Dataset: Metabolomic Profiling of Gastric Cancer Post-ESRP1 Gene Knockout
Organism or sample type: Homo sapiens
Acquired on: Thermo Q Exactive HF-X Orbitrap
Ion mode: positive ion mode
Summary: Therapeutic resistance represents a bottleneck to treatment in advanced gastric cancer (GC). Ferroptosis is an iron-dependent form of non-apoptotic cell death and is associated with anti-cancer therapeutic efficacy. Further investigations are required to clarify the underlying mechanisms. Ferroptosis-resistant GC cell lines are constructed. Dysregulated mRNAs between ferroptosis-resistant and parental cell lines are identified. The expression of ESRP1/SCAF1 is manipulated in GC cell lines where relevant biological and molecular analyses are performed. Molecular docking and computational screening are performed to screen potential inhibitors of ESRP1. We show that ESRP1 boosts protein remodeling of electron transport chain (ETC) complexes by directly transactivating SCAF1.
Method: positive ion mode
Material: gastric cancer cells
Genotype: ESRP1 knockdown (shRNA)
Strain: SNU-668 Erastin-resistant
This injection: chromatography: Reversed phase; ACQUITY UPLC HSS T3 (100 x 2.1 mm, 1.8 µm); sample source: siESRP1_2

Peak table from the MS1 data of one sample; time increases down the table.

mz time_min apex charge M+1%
181.1069 5.87 1.0e6 - -
158.0661 5.87 8.9e5 - -
203.1294 5.87 8.8e5 - -
183.0977 5.88 1.4e7 - -
140.0555 5.88 7.7e6 1 17
415.3086 5.88 4.5e6 - -
213.0900 5.88 2.5e6 - -
244.9575 5.88 2.3e6 - -
227.1250 5.88 1.6e6 - -
94.0288 5.88 1.6e6 - -
232.1210 5.88 1.4e6 - -
283.0194 5.88 1.3e6 - -
87.0445 5.88 1.1e6 - -
229.1364 5.88 8.2e5 - -
141.0063 5.89 1.1e7 - -
182.0328 5.89 6.4e6 - -
160.0372 5.89 6.3e6 - -
138.0273 5.89 5.9e6 - -
168.0252 5.89 4.5e6 - -
144.0687 5.89 4.5e6 - -
143.0719 5.89 3.9e6 - -
161.1019 5.89 3.0e6 - -
159.0865 5.89 2.9e6 - -
222.0918 5.89 2.8e6 - -
170.0628 5.89 2.4e6 - -
246.9547 5.89 2.3e6 - -
99.9803 5.89 1.6e6 - -
204.1262 5.89 1.4e6 - -
285.0165 5.89 1.4e6 - -
267.9829 5.89 1.1e6 - -
221.0958 5.89 1.0e6 - -
209.0518 5.89 9.8e5 - -
143.0035 5.90 4.7e6 - -
263.9884 5.90 3.7e6 - -
187.0562 5.90 2.5e6 - -
185.0953 5.90 2.4e6 - -
104.0494 5.90 8.0e5 - -
331.2165 5.90 7.9e5 - -
74.0329 5.90 4.9e6 - -
192.0616 5.90 4.5e6 - -
267.1852 5.90 1.7e6 - -
210.1279 5.90 1.7e6 - -
113.1075 5.90 1.2e6 - -
94.5472 5.91 1.4e7 - -
203.0609 5.91 5.4e6 - -
184.0986 5.91 3.2e6 - -
84.0959 5.91 3.0e6 - -
345.2202 5.91 1.1e6 - -
205.1432 5.91 1.0e6 - -
89.0601 5.91 9.8e5 - -
161.0826 5.91 8.6e5 - -
170.0471 5.91 7.7e5 - -
201.0637 5.92 1.1e7 - -
202.1285 5.92 8.5e6 - -
269.2008 5.92 7.7e6 1 22
164.0667 5.92 5.9e6 - -
334.2944 5.92 3.7e6 - -
551.3182 5.92 2.7e6 1 34
268.1932 5.92 2.0e6 - -
228.0826 5.92 1.5e6 - -
185.1071 5.92 1.4e6 - -
217.1157 5.92 1.1e6 - -
319.2738 5.92 8.1e5 - -
162.0792 5.92 7.8e5 - -
494.2800 5.92 7.8e5 - -
220.0946 5.93 5.1e6 - -
513.3622 5.93 4.4e6 1 30
425.2237 5.93 1.6e6 - -
268.1695 5.93 1.1e6 - -
244.2267 5.93 1.1e6 - -
89.5072 5.93 1.0e6 - -
85.0874 5.93 8.8e5 - -
103.1120 5.93 9.0e6 - -
84.0671 5.93 3.2e6 - -
357.2200 5.93 1.9e6 - -
442.3365 5.93 1.5e6 - -
185.1146 5.93 8.2e5 - -
84.0449 5.93 7.8e5 - -
83.5365 5.94 8.7e6 - -
202.2164 5.94 3.0e6 - -
184.0300 5.94 2.6e6 - -
214.1799 5.94 1.7e6 - -
142.0071 5.94 1.2e6 - -
225.1450 5.94 9.3e5 - -
79.0547 5.94 7.9e5 - -
355.0951 5.95 2.7e6 2 60
443.2321 5.95 1.6e6 - -
391.2813 5.95 1.4e6 - -
153.0393 5.95 1.1e6 - -
181.0820 5.95 1.0e6 - -
245.2261 5.95 7.7e5 - -
202.6597 5.95 7.6e5 - -
144.1382 5.96 6.9e6 - -
232.1362 5.96 3.7e6 - -
236.0307 5.96 1.9e6 - -
177.1273 5.96 1.0e6 - -
163.1327 5.96 9.3e5 - -
382.1536 5.97 5.8e6 1 18
74.0340 5.97 1.7e6 - -
359.2360 5.97 1.6e6 - -
266.1724 5.97 1.4e6 - -
182.1538 5.97 1.3e6 - -
353.1156 5.97 1.2e6 - -
309.1262 5.97 1.2e6 - -
226.1798 5.97 4.0e6 - -
244.1903 5.97 2.5e6 - -
307.0959 5.97 1.2e6 - -
106.0865 5.97 1.2e6 - -
198.1850 5.97 8.5e5 - -
114.5585 5.97 7.9e5 - -
130.0499 5.97 7.6e5 - -
687.2143 5.98 1.2e7 1 48
588.4308 5.98 1.0e7 1 36
84.0953 5.98 3.4e6 - -
571.4037 5.98 1.6e6 - -
709.1919 5.98 1.1e6 - -
280.1619 5.98 9.5e5 - -
467.1542 5.99 1.0e7 - -
291.0708 5.99 8.3e6 1 21
327.1183 5.99 7.5e6 1 31
332.0972 5.99 7.2e6 1 25
351.1282 5.99 6.8e6 1 28
593.3862 5.99 6.5e6 1 28
164.0630 5.99 6.4e6 2 28
199.1802 5.99 6.3e6 - -
227.0663 5.99 6.2e6 - -
365.1803 5.99 5.9e6 - -
286.0918 5.99 5.3e6 - -
136.0318 5.99 3.4e6 - -
305.1228 5.99 2.4e6 - -
417.2773 5.99 2.2e6 - -
344.0503 5.99 2.1e6 - -
320.1700 5.99 2.0e6 - -
260.1127 5.99 1.9e6 - -
323.1333 5.99 1.7e6 - -
241.1332 5.99 1.6e6 - -
173.0670 5.99 1.5e6 - -
309.0814 5.99 1.4e6 - -
265.1281 5.99 1.4e6 - -
290.0868 5.99 1.0e6 - -
191.0701 6.00 9.3e6 1 15
246.0972 6.00 5.4e6 - -
167.0338 6.00 4.3e6 - -
121.0285 6.00 4.3e6 - -
190.0496 6.00 4.0e6 - -
267.0599 6.00 3.8e6 - -
205.0858 6.00 2.8e6 - -
304.1023 6.00 2.8e6 - -
261.0520 6.00 2.3e6 - -
489.1349 6.00 2.1e6 - -
500.3780 6.00 2.0e6 - -
283.0337 6.00 1.8e6 - -
527.2114 6.00 1.5e6 - -
363.0811 6.00 1.4e6 - -
148.0967 6.00 1.3e6 - -
141.1134 6.00 1.2e6 - -
139.0389 6.00 1.2e6 - -
526.3360 6.00 8.6e5 - -
147.5398 6.01 4.0e6 - -
250.1774 6.01 2.6e6 - -
505.3338 6.01 1.3e6 - -
311.1821 6.01 1.2e6 - -
175.1480 6.01 8.1e5 - -
228.1955 6.01 9.6e6 1 13
329.1926 6.01 1.2e6 - -
163.0723 6.01 7.6e5 - -
91.0546 6.02 9.7e6 - -
242.2111 6.02 4.0e6 - -
211.1803 6.02 3.3e6 - -
406.3520 6.02 2.5e6 - -
283.1508 6.02 2.5e6 - -
316.1222 6.02 2.3e6 - -
359.2031 6.02 2.2e6 - -
84.0889 6.02 1.1e6 - -
217.1046 6.02 1.0e6 - -
398.1640 6.03 7.6e6 2 73
225.5914 6.03 6.9e6 2 44
445.1254 6.03 5.2e6 1 32
369.1690 6.03 5.1e6 1 18
93.0702 6.03 4.5e6 - -
165.5628 6.03 4.3e6 - -
234.5968 6.03 3.7e6 - -
466.2214 6.03 3.7e6 - -
790.3790 6.03 3.7e6 - -
84.0674 6.03 3.4e6 - -
795.3333 6.03 2.5e6 - -
119.0493 6.03 2.5e6 - -
631.2378 6.03 2.2e6 - -
651.4267 6.03 2.2e6 - -
166.0642 6.03 1.9e6 - -
228.2685 6.03 1.9e6 - -
147.0651 6.03 1.9e6 - -
163.1116 6.03 1.8e6 - -
206.0772 6.03 1.7e6 - -
194.1555 6.03 1.6e6 - -
419.2264 6.03 1.5e6 - -
83.0490 6.03 1.4e6 - -
505.1825 6.03 1.3e6 - -
430.2214 6.03 1.3e6 - -
443.0650 6.03 1.3e6 - -
441.0681 6.03 1.2e6 - -
102.1093 6.03 1.1e6 - -
193.1586 6.03 1.0e6 - -
130.0498 6.03 9.9e5 - -
131.0856 6.03 9.1e5 - -
488.2635 6.04 1.2e7 1 32
118.0653 6.04 9.1e6 - -
246.1047 6.04 5.4e6 2 31
474.2842 6.04 5.1e6 1 36
95.0494 6.04 3.1e6 - -
255.6201 6.04 2.7e6 - -
214.0836 6.04 2.5e6 - -
255.1098 6.04 2.1e6 - -
249.1119 6.04 1.9e6 - -
646.4724 6.04 1.9e6 - -
488.2991 6.04 1.8e6 - -
192.6466 6.04 9.6e5 - -
129.1023 6.04 9.4e5 - -
419.2438 6.04 8.3e5 - -
272.2579 6.04 5.3e6 - -
215.1575 6.04 2.4e6 - -
94.0654 6.04 1.3e6 - -
527.2860 6.04 7.9e5 - -
103.1120 6.05 1.0e7 - -
305.1587 6.05 5.2e6 - -
119.0856 6.05 4.3e6 - -
558.4202 6.05 1.2e6 - -
158.1538 6.06 1.4e7 1 9
327.1408 6.06 9.4e6 1 13
290.2684 6.06 8.9e6 1 22
463.3632 6.06 8.4e6 1 39
270.3151 6.06 4.0e6 - -
214.2526 6.06 2.4e6 - -
414.2143 6.06 2.3e6 - -
436.3165 6.06 2.0e6 - -
200.2370 6.06 1.9e6 - -
350.2534 6.06 1.7e6 - -
322.1858 6.06 1.7e6 - -
202.6596 6.06 1.1e6 - -
348.2382 6.06 1.0e6 - -
142.1589 6.06 9.8e5 - -
246.1518 6.07 1.2e7 1 17
477.3428 6.07 8.6e6 1 37
244.2631 6.07 6.9e6 1 17
83.0608 6.07 5.2e6 - -
193.6544 6.07 5.0e6 - -
134.0712 6.07 2.9e6 - -
96.9221 6.07 1.4e6 - -
327.0076 6.07 1.2e6 - -
82.9454 6.07 8.5e5 - -
282.2715 6.08 2.7e6 - -
286.3099 6.08 2.6e6 - -
85.0783 6.08 2.6e6 - -
79.0759 6.08 2.6e6 - -
332.3152 6.08 2.1e6 - -
214.1675 6.08 1.7e6 - -
286.2734 6.08 1.5e6 - -
456.3239 6.08 1.1e6 - -
186.2215 6.08 1.1e6 - -
370.2946 6.08 2.1e6 - -
212.2370 6.08 1.3e6 - -
97.1015 6.08 1.1e6 - -
473.1568 6.09 6.2e6 1 38
260.1202 6.09 3.5e6 - -
500.1756 6.09 3.1e6 - -
269.1717 6.09 1.6e6 - -
458.2530 6.09 1.4e6 - -
533.2140 6.09 1.4e6 - -
446.3465 6.09 1.3e6 - -
483.1854 6.10 1.4e7 1 42
426.1955 6.10 1.2e7 2 64
516.3293 6.10 1.2e7 1 31
851.3975 6.10 8.0e6 1 59
295.1170 6.10 7.4e6 1 16
494.2527 6.10 7.2e6 1 28
117.0700 6.10 6.8e6 - -
104.0624 6.10 6.2e6 - -
239.6070 6.10 4.8e6 2 41
248.6123 6.10 4.4e6 2 27
867.3714 6.10 4.2e6 - -
115.0544 6.10 3.8e6 - -
228.0990 6.10 3.2e6 - -
299.1484 6.10 2.1e6 - -
263.1275 6.10 2.0e6 - -
359.1588 6.10 2.0e6 - -
111.0443 6.10 2.0e6 - -
511.1250 6.10 2.0e6 - -
85.0288 6.10 1.9e6 - -
270.1373 6.10 1.9e6 - -
357.2670 6.10 1.8e6 - -
83.0496 6.10 1.7e6 - -
145.1011 6.10 1.7e6 - -
172.5707 6.10 1.4e6 - -
818.4100 6.10 1.4e6 - -
159.1168 6.10 9.8e5 - -
258.1279 6.10 9.7e5 - -
419.2767 6.10 9.4e5 - -
476.2634 6.10 8.5e5 - -
397.2003 6.11 7.3e6 1 32
495.1526 6.11 3.5e6 - -
133.0647 6.11 3.5e6 - -
182.0091 6.11 3.4e6 - -
177.1273 6.11 3.3e6 - -
103.0545 6.11 3.2e6 - -
103.8009 6.11 1.7e6 - -
89.5072 6.11 1.4e6 - -
103.8029 6.11 1.1e6 - -
412.1795 6.11 1.1e6 - -
108.0810 6.11 9.8e5 - -
303.0576 6.11 9.7e5 - -
390.3570 6.11 7.3e6 1 29
129.0546 6.11 2.0e6 - -
341.2625 6.11 1.4e6 - -
389.2501 6.11 9.1e5 - -
446.2527 6.12 8.2e6 1 26
461.2718 6.12 5.2e6 1 18
447.2917 6.12 4.6e6 - -
329.1926 6.13 2.0e6 - -
207.0987 6.13 1.7e6 - -
253.1405 6.13 1.4e6 - -
298.3465 6.13 1.3e6 - -
104.1154 6.13 1.0e6 - -
476.3146 6.14 2.5e6 - -
170.0962 6.14 2.2e6 - -
555.3168 6.14 1.4e6 - -
215.1251 6.14 9.7e5 - -
97.0288 6.14 9.2e5 - -
481.2937 6.14 8.5e5 - -
241.1729 6.15 8.5e6 1 20
258.2787 6.15 4.9e6 1 21
451.2750 6.15 4.8e6 1 28
395.3084 6.15 3.4e6 - -
493.2592 6.15 3.3e6 - -
495.3459 6.15 2.2e6 - -
341.2770 6.15 2.1e6 - -
376.2915 6.15 1.8e6 - -
314.3413 6.15 1.8e6 - -
473.2634 6.15 1.5e6 - -
270.2422 6.15 1.1e6 - -
303.0541 6.15 1.0e6 - -
89.0601 6.15 9.3e5 - -
471.2651 6.15 8.6e5 - -
260.1675 6.15 2.9e6 - -
94.0655 6.15 1.4e6 - -
272.2944 6.15 1.2e6 - -
148.0967 6.15 1.2e6 - -
531.2176 6.15 9.3e5 - -
267.1561 6.15 8.6e5 - -
79.0547 6.15 8.3e5 - -
448.3411 6.16 5.9e6 - -
416.3362 6.16 2.3e6 - -
111.0807 6.16 1.2e6 - -
279.1012 6.16 1.2e6 - -
349.1980 6.16 1.0e6 - -
579.0907 6.16 1.0e6 - -
110.5220 6.16 8.5e5 - -
142.1226 6.17 7.9e6 - -
111.0204 6.17 2.4e6 - -
369.3473 6.17 2.0e6 - -
197.0370 6.17 1.8e6 - -
429.3835 6.17 1.2e6 - -
85.0874 6.17 1.2e6 - -
268.2631 6.17 1.1e6 - -
277.2157 6.17 1.1e6 - -
184.9855 6.17 9.6e5 - -
252.2321 6.17 8.5e5 - -
424.3412 6.18 6.5e6 - -
457.2761 6.18 6.3e6 1 19
386.3256 6.18 4.4e6 1 31
85.1016 6.18 3.6e6 - -
452.3210 6.18 3.3e6 1 26
474.3563 6.18 2.8e6 - -
442.3517 6.18 2.0e6 - -
264.2683 6.18 9.3e5 - -
83.0860 6.18 8.0e6 - -
327.2132 6.18 5.4e6 - -
385.2550 6.18 2.0e6 - -
195.0983 6.18 2.0e6 - -
299.1748 6.18 1.1e6 - -
269.1717 6.18 1.1e6 - -
282.3699 6.18 9.6e5 - -
295.1874 6.18 8.1e5 - -
594.3888 6.18 7.9e5 - -
355.2446 6.19 5.8e6 - -
110.0203 6.19 5.5e6 - -
412.3414 6.19 4.6e6 1 23
239.1612 6.19 4.2e6 - -
151.0725 6.19 4.0e6 - -
357.2591 6.19 2.9e6 - -
172.9562 6.19 2.5e6 - -
445.3124 6.19 2.4e6 - -
98.5124 6.19 2.0e6 - -
154.9901 6.19 1.7e6 - -
714.4923 6.19 1.1e6 - -
174.9532 6.19 1.1e6 - -
295.2262 6.19 7.7e5 - -
300.2892 6.20 1.1e7 1 19
418.3884 6.20 5.4e6 1 23
182.9850 6.20 5.0e6 - -
433.1768 6.20 3.0e6 - -
